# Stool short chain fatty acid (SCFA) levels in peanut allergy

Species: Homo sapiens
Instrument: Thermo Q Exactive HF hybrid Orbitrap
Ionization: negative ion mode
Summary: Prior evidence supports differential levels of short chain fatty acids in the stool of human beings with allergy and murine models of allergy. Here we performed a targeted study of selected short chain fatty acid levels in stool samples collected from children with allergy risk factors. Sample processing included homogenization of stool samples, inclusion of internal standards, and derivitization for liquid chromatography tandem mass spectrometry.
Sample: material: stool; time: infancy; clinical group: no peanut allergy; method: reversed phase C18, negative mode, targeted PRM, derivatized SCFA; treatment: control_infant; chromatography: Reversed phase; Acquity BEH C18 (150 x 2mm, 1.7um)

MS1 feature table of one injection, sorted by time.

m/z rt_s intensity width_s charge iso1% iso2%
360.8581 650 5.0e3 5 - - -
225.9154 650 4.8e3 4 - - -
377.8441 651 4.8e3 6 - - -
185.1176 651 6.4e3 14 - - -
356.9242 651 5.6e3 12 - - -
286.9123 651 4.7e3 4 - - -
477.1545 651 6.5e3 22 - - -
156.9244 651 5.5e3 10 - - -
385.8802 651 5.3e3 7 - - -
218.9340 651 5.5e3 13 - - -
186.9137 651 4.7e3 7 - - -
358.1415 652 7.0e3 20 - - -
180.9301 652 5.3e3 3 - - -
371.1900 652 4.8e3 4 - - -
237.9447 652 6.6e3 3 - - -
254.8921 652 5.3e3 4 - - -
343.0798 653 1.2e4 3 - - -
266.9479 653 7.2e3 3 - - -
259.1915 653 5.8e3 3 - - -
163.9405 653 5.0e3 5 - - -
414.2767 653 4.9e3 4 - - -
272.0446 653 1.2e4 2 - - -
168.8355 653 6.9e3 60 - - -
166.0138 653 4.7e3 10 - - -
323.9006 653 4.7e3 3 - - -
397.1635 653 5.7e3 2 - - -
187.1333 653 2.5e4 5 - - -
449.1504 653 1.6e4 3 1 26 -
171.8312 653 1.1e4 6 - - -
299.0634 653 1.0e4 3 - - -
324.9428 653 5.2e3 2 - - -
172.8295 653 4.9e3 6 - - -
255.1213 654 6.2e3 3 - - -
305.1186 654 8.1e3 3 - - -
433.8370 654 4.8e3 4 - - -
285.2073 655 2.1e4 4 - - -
351.1241 655 1.2e4 2 - - -
464.2769 655 1.0e4 4 - - -
355.2230 655 5.4e3 3 - - -
184.8955 655 5.4e3 7 - - -
434.1316 655 5.2e3 5 - - -
369.1744 655 6.4e3 9 - - -
171.0267 655 4.9e3 11 - - -
292.8706 655 4.7e3 3 - - -
257.1759 656 6.4e3 6 - - -
274.8858 656 6.3e3 28 - - -
481.0426 656 6.0e3 2 - - -
345.9019 656 5.3e3 10 - - -
343.1399 656 4.7e3 3 - - -
483.3332 657 7.2e3 2 - - -
413.1586 657 2.5e4 3 - - -
481.1461 657 9.0e3 3 - - -
333.1299 657 8.5e3 3 - - -
459.8846 658 5.3e3 3 - - -
